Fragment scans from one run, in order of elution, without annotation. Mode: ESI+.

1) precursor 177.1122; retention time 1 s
#1 61.0293	100
#2 149.0235	47
#3 89.0604	45
#4 167.0555	24
#5 149.0451	5

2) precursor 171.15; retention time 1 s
#1 171.1493	100
#2 89.0717	59
#3 72.0452	54
#4 83.0862	19
#5 55.0551	14
#6 69.0707	6

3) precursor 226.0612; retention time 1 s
#1 226.0626	100
#2 212.0088	31
#3 210.0297	7
#4 210.0118	5
#5 91.0578	3
#6 61.9090	2
#7 63.9636	2

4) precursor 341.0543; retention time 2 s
#1 91.0580	100
#2 341.0548	39
#3 73.0476	36
#4 285.0102	33
#5 268.9778	20
#6 324.9865	6
#7 303.0197	5

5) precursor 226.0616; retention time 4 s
#1 226.0627	100
#2 212.0096	40
#3 210.0316	11
#4 210.0122	6
#5 91.0580	5
#6 93.0547	5
#7 211.0097	3
#8 110.1157	3

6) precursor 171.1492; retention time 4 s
#1 171.1494	100
#2 89.0716	58
#3 72.0452	54
#4 83.0863	12
#5 55.0551	10
#6 69.0707	6

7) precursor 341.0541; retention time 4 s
#1 91.0581	100
#2 341.0546	45
#3 73.0477	44
#4 285.0101	35
#5 268.9787	22

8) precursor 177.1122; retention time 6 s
#1 61.0293	100
#2 149.0235	48
#3 89.0603	43
#4 167.0554	25
#5 169.0350	5
#6 149.0446	4

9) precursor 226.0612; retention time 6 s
#1 226.0625	100
#2 212.0093	23
#3 210.0308	10
#4 91.0577	5
#5 210.0118	5
#6 93.0547	5
#7 211.0088	3
#8 213.0133	3
#9 73.0477	3
#10 102.0648	3
#11 51.9487	2

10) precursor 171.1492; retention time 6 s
#1 171.1494	100
#2 89.0716	63
#3 72.0452	63
#4 83.0863	15
#5 55.0551	11
#6 69.0706	7

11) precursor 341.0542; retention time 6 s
#1 91.0580	100
#2 341.0544	42
#3 73.0476	40
#4 285.0097	27
#5 268.9787	20

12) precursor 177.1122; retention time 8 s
#1 61.0293	100
#2 149.0236	56
#3 89.0604	49
#4 167.0554	28
#5 169.0349	9
#6 149.0446	4
#7 121.0292	4

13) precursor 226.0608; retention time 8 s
#1 226.0624	100
#2 212.0090	29
#3 210.0307	13
#4 91.0580	10
#5 210.0116	4
#6 92.0570	3
#7 211.0083	3
#8 173.9961	2
#9 99.0783	2

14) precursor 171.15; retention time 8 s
#1 171.1494	100
#2 72.0452	62
#3 89.0716	54
#4 83.0863	17
#5 55.0552	13
#6 69.0706	5

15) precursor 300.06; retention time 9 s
#1 269.9973	100
#2 300.0601	67
#3 286.0288	62
#4 91.0581	53
#5 284.0509	48
#6 73.0476	24
#7 268.9964	19
#8 267.9999	10
#9 92.0573	9
#10 93.0553	8
#11 228.0411	7
#12 226.0444	7
#13 285.0294	6
#14 288.0090	5

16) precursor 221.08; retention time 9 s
#1 91.0581	100
#2 73.0476	46
#3 167.0556	39
#4 181.0715	24
#5 169.0349	21
#6 149.0452	12
#7 195.0863	11
#8 193.1591	7
#9 151.0251	4

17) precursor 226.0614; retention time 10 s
#1 226.0624	100
#2 212.0094	27
#3 211.0089	4
#4 210.0121	4
#5 210.0306	4
#6 208.0333	3

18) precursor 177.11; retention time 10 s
#1 61.0293	100
#2 89.0604	58
#3 149.0235	52
#4 167.0557	26
#5 169.0351	15

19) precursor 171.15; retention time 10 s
#1 171.1493	100
#2 72.0452	61
#3 89.0716	59
#4 83.0862	14
#5 65.9908	11
#6 55.0552	11
#7 69.0706	7

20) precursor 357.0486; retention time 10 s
#1 91.0580	100
#2 73.0476	32
#3 342.9988	15
#4 61.0113	5
#5 341.0182	5
#6 90.0172	4

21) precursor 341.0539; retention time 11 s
#1 91.0581	100
#2 73.0476	47
#3 285.0104	35
#4 341.0546	28
#5 268.9787	23

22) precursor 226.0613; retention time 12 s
#1 226.0629	100
#2 212.0094	46
#3 210.0316	12
#4 210.0128	7
#5 91.0580	5
#6 211.0084	5
#7 100.0707	3
#8 201.2413	3
#9 87.0014	3
#10 216.9266	2
#11 73.0476	2
#12 126.9434	2
#13 82.1087	2
#14 82.1021	2

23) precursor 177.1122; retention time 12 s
#1 61.0293	100
#2 149.0235	50
#3 89.0603	45
#4 167.0554	19
#5 65.9418	13
#6 169.0347	8
#7 65.9380	6
#8 149.0447	5
#9 121.0289	4

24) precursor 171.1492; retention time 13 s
#1 171.1493	100
#2 89.0716	59
#3 72.0452	53
#4 126.9557	19
#5 53.9400	18
#6 83.0862	15
#7 144.9663	14
#8 55.0552	8
#9 70.9426	7
#10 121.9506	7
#11 103.9400	6
#12 88.9529	6
#13 147.9679	4
#14 111.9689	4

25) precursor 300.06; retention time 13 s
#1 300.0620	100
#2 269.9964	22
#3 286.0305	19
#4 91.0580	17
#5 268.0003	14
#6 282.0523	11
#7 73.0476	10
#8 284.0536	5
#9 228.0424	4
#10 268.9974	3
#11 276.9000	3
#12 284.0259	3
#13 74.0509	2

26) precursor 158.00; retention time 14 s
#1 125.0028	100
#2 97.0082	49
#3 106.9925	26
#4 78.9978	16
#5 139.0184	5

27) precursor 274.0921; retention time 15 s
#1 130.0501	100
#2 97.0290	85
#3 238.0711	83
#4 256.0817	44
#5 84.0451	40
#6 226.0711	30
#7 274.0919	19
#8 192.0656	18
#9 142.0501	17
#10 114.0554	14
#11 109.0289	12
#12 164.0706	12
#13 154.0500	8
#14 81.0343	7

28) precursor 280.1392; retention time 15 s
#1 262.1286	100
#2 244.1180	31
#3 216.1232	26
#4 72.0816	20
#5 84.0815	14
#6 118.0867	12
#7 280.1394	8
#8 234.1340	8
#9 130.0864	7
#10 198.1128	6
#11 97.0291	5
#12 87.0321	5
#13 69.0342	5
#14 127.0396	4

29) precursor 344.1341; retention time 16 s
#1 326.1236	100
#2 308.1129	26
#3 280.1184	18
#4 123.0443	17
#5 148.0756	15
#6 344.1345	12
#7 182.0813	12
#8 136.0758	12
#9 165.0544	11
#10 107.0496	9
#11 119.0492	8
#12 97.0290	6
#13 69.0343	6
#14 194.0813	5

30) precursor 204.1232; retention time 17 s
#1 85.0291	100
#2 204.1231	52
#3 60.0817	16
#4 145.0497	16

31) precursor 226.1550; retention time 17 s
#1 209.1286	100
#2 226.1551	91
#3 125.0712	32
#4 70.0659	24
#5 84.0815	15
#6 130.0501	12
#7 154.0738	7
#8 97.0290	7
#9 84.0451	6
#10 181.1336	5

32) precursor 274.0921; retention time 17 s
#1 130.0501	100
#2 97.0290	91
#3 238.0711	88
#4 84.0451	43
#5 256.0816	40
#6 226.0711	34
#7 274.0923	20
#8 142.0499	17
#9 109.0290	17
#10 192.0656	17
#11 114.0554	15
#12 164.0707	13
#13 81.0342	8
#14 154.0494	7

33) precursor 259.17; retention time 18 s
#1 84.0815	100
#2 213.1235	75
#3 241.1548	18
#4 100.0762	14
#5 195.1129	11
#6 84.0451	8

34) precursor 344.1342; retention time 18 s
#1 326.1236	100
#2 308.1131	28
#3 280.1181	21
#4 123.0443	15
#5 136.0759	14
#6 148.0758	14
#7 182.0816	13
#8 344.1333	12
#9 165.0550	11
#10 107.0494	8
#11 119.0496	8
#12 194.0818	6
#13 95.0496	5
#14 147.0444	5

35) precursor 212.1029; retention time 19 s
#1 195.0766	100
#2 125.0712	46
#3 212.1036	36
#4 153.0659	9
#5 166.0978	9
#6 70.0659	8

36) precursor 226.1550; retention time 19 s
#1 209.1286	100
#2 226.1551	95
#3 125.0712	35
#4 70.0659	23
#5 84.0815	16
#6 154.0737	7
#7 181.1339	5

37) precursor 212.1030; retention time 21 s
#1 195.0765	100
#2 212.1031	88
#3 125.0711	52
#4 166.0976	31
#5 70.0659	13
#6 153.0658	9
#7 138.1026	8
#8 184.1079	4

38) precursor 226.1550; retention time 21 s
#1 209.1286	100
#2 226.1551	96
#3 125.0712	34
#4 70.0659	24
#5 84.0815	16
#6 154.0737	8
#7 181.1339	6

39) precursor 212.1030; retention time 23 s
#1 212.1032	100
#2 195.0765	77
#3 125.0712	37
#4 166.0976	36
#5 70.0659	11
#6 138.1026	9
#7 107.0495	8
#8 120.0811	7
#9 72.0815	6
#10 153.0658	6
#11 84.0814	5
#12 184.1080	4
#13 136.0761	3

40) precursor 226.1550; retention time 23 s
#1 226.1551	100
#2 209.1286	99
#3 125.0712	35
#4 70.0659	26
#5 84.0815	18
#6 154.0738	7
#7 181.1337	5

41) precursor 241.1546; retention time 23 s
#1 241.1547	100
#2 100.0762	22
#3 169.0972	19
#4 126.0915	9
#5 84.0814	8
#6 58.0660	7
#7 70.0659	4
#8 83.0498	3
#9 223.1439	3
#10 108.0813	3
#11 98.0606	2
#12 82.0658	2
#13 98.0969	2
#14 125.1075	2

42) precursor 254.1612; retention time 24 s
#1 254.1613	100
#2 195.1130	63
#3 167.1180	14
#4 125.0712	11
#5 70.0659	11
#6 98.0606	10
#7 194.1290	7
#8 237.1347	4

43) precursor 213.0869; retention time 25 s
#1 195.0764	100
#2 125.0711	65
#3 70.0659	16
#4 153.0658	12

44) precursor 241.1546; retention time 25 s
#1 241.1547	100
#2 100.0762	44
#3 169.0972	21
#4 126.0915	16
#5 84.0814	9
#6 83.0498	6
#7 58.0660	6
#8 108.0812	5
#9 82.0658	4
#10 223.1437	4
#11 74.0607	3
#12 70.0659	3
#13 98.0606	3
#14 55.0551	3

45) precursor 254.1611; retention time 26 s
#1 254.1611	100
#2 195.1128	65
#3 167.1178	14
#4 125.0711	12
#5 70.0659	11
#6 98.0605	10
#7 194.1288	7
#8 237.1345	4

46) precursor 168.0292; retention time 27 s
#1 168.0292	100
#2 140.0343	79
#3 94.0293	17
#4 112.0397	5
#5 122.0239	3

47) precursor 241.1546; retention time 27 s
#1 241.1548	100
#2 100.0762	51
#3 169.0972	24
#4 126.0916	16
#5 84.0815	9
#6 83.0499	6
#7 108.0812	5
#8 58.0660	5
#9 223.1442	5
#10 82.0659	4
#11 55.0551	4
#12 74.0608	3
#13 98.0607	3
#14 198.1127	3

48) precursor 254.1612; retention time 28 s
#1 254.1612	100
#2 195.1129	62
#3 167.1180	13
#4 125.0712	11
#5 70.0659	10
#6 98.0606	10
#7 194.1287	7
#8 237.1346	5

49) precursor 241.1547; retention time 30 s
#1 241.1548	100
#2 100.0763	52
#3 169.0972	24
#4 126.0916	15
#5 84.0815	9
#6 83.0499	8
#7 70.0659	6
#8 58.0660	6
#9 223.1443	5
#10 82.0658	5
#11 108.0814	4
#12 74.0609	4
#13 55.0551	3
#14 96.0813	3

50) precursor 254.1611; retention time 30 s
#1 254.1611	100
#2 195.1129	57
#3 167.1179	12
#4 70.0659	12
#5 125.0711	10
#6 98.0605	9
#7 194.1287	6
#8 237.1348	4

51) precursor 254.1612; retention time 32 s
#1 254.1613	100
#2 195.1129	56
#3 167.1180	11
#4 125.0712	11
#5 70.0659	11
#6 98.0606	8
#7 194.1290	6
#8 237.1349	4

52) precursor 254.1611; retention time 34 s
#1 254.1612	100
#2 195.1128	57
#3 70.0659	15
#4 167.1178	12
#5 125.0711	11
#6 98.0606	8
#7 194.1289	7
#8 237.1356	4
#9 84.0814	3
#10 72.0814	3
#11 86.0969	2

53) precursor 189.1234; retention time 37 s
#1 86.0971	100
#2 132.1021	66
#3 143.1180	49
#4 189.1252	4

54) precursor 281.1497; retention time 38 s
#1 72.0815	100
#2 266.9991	52
#3 91.0581	24
#4 182.0812	18
#5 73.0475	16
#6 136.0757	14
#7 281.1493	13
#8 225.0429	10
#9 72.9378	8
#10 113.9639	7
#11 55.0550	7
#12 172.9896	6
#13 90.9483	6
#14 234.9903	5

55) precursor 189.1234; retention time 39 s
#1 86.0971	100
#2 132.1020	70
#3 143.1179	51
#4 189.1240	6

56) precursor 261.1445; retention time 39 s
#1 243.1338	100
#2 84.0450	92
#3 86.0970	89
#4 197.1284	84
#5 132.1020	61
#6 102.0554	13
#7 225.1235	8
#8 56.0504	6
#9 141.0661	5
#10 84.0816	5
#11 70.0658	5
#12 129.0661	4

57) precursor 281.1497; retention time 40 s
#1 72.0815	100
#2 136.0758	85
#3 266.9990	68
#4 281.1497	28
#5 91.0577	27
#6 73.0476	23
#7 182.0812	17
#8 225.0429	15
#9 119.0493	10
#10 113.9641	8
#11 55.0551	8
#12 72.9379	7
#13 223.0267	6
#14 227.0221	6

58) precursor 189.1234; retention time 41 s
#1 86.0971	100
#2 132.1021	72
#3 143.1180	48
#4 189.1239	6

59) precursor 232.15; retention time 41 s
#1 85.0291	100
#2 173.0808	17
#3 60.0816	9

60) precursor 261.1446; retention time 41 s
#1 243.1340	100
#2 84.0451	90
#3 197.1285	87
#4 86.0971	81
#5 132.1020	67
#6 102.0554	15
#7 225.1235	10
#8 141.0662	5

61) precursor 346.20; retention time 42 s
#1 86.0971	100
#2 213.1598	66
#3 185.1649	60
#4 72.0815	58
#5 346.1983	14
#6 69.0707	8
#7 233.1140	6
#8 247.1292	5
#9 70.0659	4

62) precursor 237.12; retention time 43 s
#1 120.0811	100
#2 213.9227	16
#3 139.0183	10
#4 237.1235	7
#5 70.0659	6
#6 84.0814	5
#7 55.9352	4
#8 86.0972	4

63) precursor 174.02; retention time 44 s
#1 156.0114	100
#2 174.0220	64
#3 129.9958	8
#4 111.9856	5

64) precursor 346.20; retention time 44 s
#1 86.0971	100
#2 213.1597	62
#3 185.1649	58
#4 72.0815	53
#5 346.1977	14
#6 233.1134	8
#7 69.0706	7
#8 55.0550	4

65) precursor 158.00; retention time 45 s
#1 125.0027	100
#2 97.0081	48
#3 106.9923	29
#4 78.9977	15
#5 139.0182	5

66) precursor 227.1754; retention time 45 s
#1 227.1753	100
#2 156.1020	99
#3 84.0814	37
#4 209.1649	36
#5 128.1071	22
#6 83.0498	18
#7 70.0659	14
#8 82.0658	14
#9 209.0919	11
#10 110.0967	11
#11 55.0551	9
#12 58.0660	8
#13 84.0450	8
#14 116.0709	6

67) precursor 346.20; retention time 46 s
#1 86.0970	100
#2 213.1597	60
#3 185.1649	53
#4 72.0815	52
#5 346.1972	13
#6 233.1131	9
#7 70.0658	7
#8 69.0706	7
#9 84.0814	5

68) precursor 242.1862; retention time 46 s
#1 242.1862	100
#2 225.1597	95
#3 84.0814	26
#4 86.0971	25
#5 141.1023	18
#6 85.0403	13
#7 197.1647	12
#8 113.1077	11
#9 112.0761	8
#10 152.1434	8
#11 129.1024	8
#12 70.0659	6
#13 69.0706	5
#14 96.0812	4

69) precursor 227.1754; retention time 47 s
#1 156.1020	100
#2 227.1754	53
#3 84.0814	15
#4 82.0658	13
#5 83.0498	13
#6 209.1650	12
#7 70.0659	9
#8 128.1071	8
#9 209.0922	7
#10 55.0551	5

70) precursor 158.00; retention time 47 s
#1 125.0028	100
#2 97.0081	50
#3 106.9924	29
#4 78.9977	16
#5 139.0183	5

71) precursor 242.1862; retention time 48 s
#1 242.1863	100
#2 225.1598	87
#3 84.0815	19
#4 86.0971	16
#5 141.1023	15
#6 113.1077	13
#7 197.1651	10
#8 85.0403	9
#9 112.0761	8
#10 152.1435	6
#11 129.1025	5
#12 69.0706	4

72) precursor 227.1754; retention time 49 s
#1 156.1020	100
#2 227.1754	37
#3 82.0658	12
#4 83.0498	11
#5 209.0921	8
#6 70.0659	7
#7 84.0814	7
#8 209.1653	6
#9 55.0551	5
#10 128.1071	4

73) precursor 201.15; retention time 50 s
#1 86.0971	100
#2 159.9692	47
#3 113.9640	30
#4 141.9587	27
#5 175.1190	21
#6 70.0659	16
#7 131.9743	13
#8 69.0706	12
#9 130.9821	8
#10 90.9483	8
#11 60.0565	7
#12 72.9378	6
#13 172.9928	5
#14 56.9431	5

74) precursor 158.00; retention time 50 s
#1 125.0028	100
#2 97.0082	46
#3 106.9924	28
#4 78.9977	14
#5 112.0760	6
#6 139.0181	5

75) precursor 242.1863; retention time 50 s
#1 242.1862	100
#2 225.1598	91
#3 84.0814	19
#4 86.0970	16
#5 141.1023	14
#6 113.1077	13
#7 197.1649	11
#8 85.0403	9
#9 112.0760	7
#10 129.1027	5
#11 152.1435	5
#12 137.0233	4

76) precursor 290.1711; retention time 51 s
#1 86.0970	100
#2 159.0764	86
#3 131.0816	68
#4 74.0607	58
#5 132.1019	49
#6 86.0607	33
#7 113.0712	31
#8 272.1606	25
#9 201.1235	18
#10 177.0871	16
#11 70.0659	15
#12 96.0449	15
#13 290.1729	10
#14 173.1285	9

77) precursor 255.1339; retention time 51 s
#1 175.1231	100
#2 148.1121	69
#3 84.0814	18
#4 237.1233	11
#5 158.0963	10
#6 94.0656	9
#7 219.1127	9
#8 176.1070	7
#9 120.0811	6
#10 133.0888	5
#11 82.0657	5

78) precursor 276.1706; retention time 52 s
#1 276.1707	100
#2 259.1441	87
#3 91.0548	39
#4 120.0810	29
#5 84.0814	27
#6 175.0864	14
#7 231.1491	11
#8 129.1024	8
#9 112.0760	7
#10 86.0972	6
#11 130.0652	6
#12 186.1277	4
#13 203.0818	4
#14 70.0658	4

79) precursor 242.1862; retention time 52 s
#1 242.1863	100
#2 225.1599	95
#3 84.0815	21
#4 86.0971	18
#5 141.1024	17
#6 113.1077	13
#7 197.1650	12
#8 85.0403	9
#9 112.0761	7
#10 152.1434	6
#11 129.1026	5
#12 174.9901	5
#13 169.0971	4
#14 137.0235	4

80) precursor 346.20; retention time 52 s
#1 86.0971	100
#2 72.0815	87
#3 213.1598	84
#4 185.1650	74
#5 346.1984	22
#6 247.1283	14
#7 70.0659	5
#8 55.0550	5

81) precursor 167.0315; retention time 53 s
#1 167.0316	100
#2 65.8993	39
#3 149.0237	24
#4 121.0846	20
#5 84.9604	9
#6 139.0184	5
#7 159.8873	4
#8 56.9303	4

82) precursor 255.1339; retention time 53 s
#1 175.1231	100
#2 148.1121	65
#3 84.0814	17
#4 237.1232	14
#5 158.0964	11
#6 94.0657	10
#7 219.1127	7
#8 176.1070	7
#9 120.0813	6
#10 82.0658	6

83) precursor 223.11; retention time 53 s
#1 209.0117	100
#2 120.0810	47
#3 166.0863	36
#4 73.0475	23
#5 207.0318	21
#6 91.0580	18
#7 177.1023	14
#8 169.0346	6
#9 192.9799	5

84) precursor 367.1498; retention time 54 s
#1 349.1393	100
#2 229.0971	54
#3 367.1492	45
#4 146.0601	41
#5 188.0708	35
#6 332.1132	27
#7 144.0806	25
#8 118.0657	22
#9 156.0811	21
#10 331.1286	17
#11 276.1218	16
#12 130.0654	13
#13 258.1130	12
#14 70.0659	11

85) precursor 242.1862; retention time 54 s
#1 242.1863	100
#2 225.1599	91
#3 84.0815	22
#4 86.0971	20
#5 113.1077	16
#6 141.1025	13
#7 197.1650	12
#8 174.9900	9
#9 85.0402	8
#10 112.0761	8
#11 129.1025	7
#12 152.1435	6
#13 137.0235	5
#14 70.0660	4

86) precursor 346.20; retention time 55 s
#1 86.0971	100
#2 213.1597	83
#3 185.1650	80
#4 72.0815	80
#5 346.1994	17
#6 233.1129	10
#7 247.1286	5
#8 55.0551	5

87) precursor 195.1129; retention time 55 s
#1 195.1129	100
#2 70.0659	48
#3 98.0606	24
#4 55.9353	2

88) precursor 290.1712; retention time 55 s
#1 86.0971	100
#2 159.0764	66
#3 131.0817	63
#4 60.0452	33
#5 201.1233	31
#6 132.1021	27
#7 177.0871	25
#8 173.1287	16
#9 74.0606	15
#10 70.0659	14
#11 72.0817	12
#12 290.1712	11
#13 86.0606	11
#14 159.1134	10

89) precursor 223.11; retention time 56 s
#1 209.0116	100
#2 120.0810	37
#3 73.0475	21
#4 166.0862	21
#5 207.0321	19
#6 91.0580	18
#7 177.1025	8
#8 191.0018	6
#9 192.9807	5

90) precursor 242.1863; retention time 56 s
#1 242.1863	100
#2 225.1598	80
#3 86.0971	24
#4 84.0814	23
#5 141.1023	14
#6 129.1023	13
#7 113.1077	13
#8 70.0659	10
#9 197.1647	9
#10 85.0403	8
#11 174.9897	8
#12 112.0760	7
#13 72.0814	4
#14 69.0706	4

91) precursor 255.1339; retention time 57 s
#1 175.1231	100
#2 148.1121	67
#3 84.0814	21
#4 237.1226	16
#5 94.0655	10
#6 158.0964	10
#7 120.0809	10
#8 70.0658	8
#9 176.1073	8
#10 219.1127	8
#11 82.0657	7

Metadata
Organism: Botrytis cinerea
MS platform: Q Exactive Plus
Preparation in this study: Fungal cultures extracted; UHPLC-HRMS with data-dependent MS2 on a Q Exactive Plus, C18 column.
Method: UHPLC-HRMS ddMS2 C18 Q Exactive Plus
Study: environmental fungi dataset 01
Tags: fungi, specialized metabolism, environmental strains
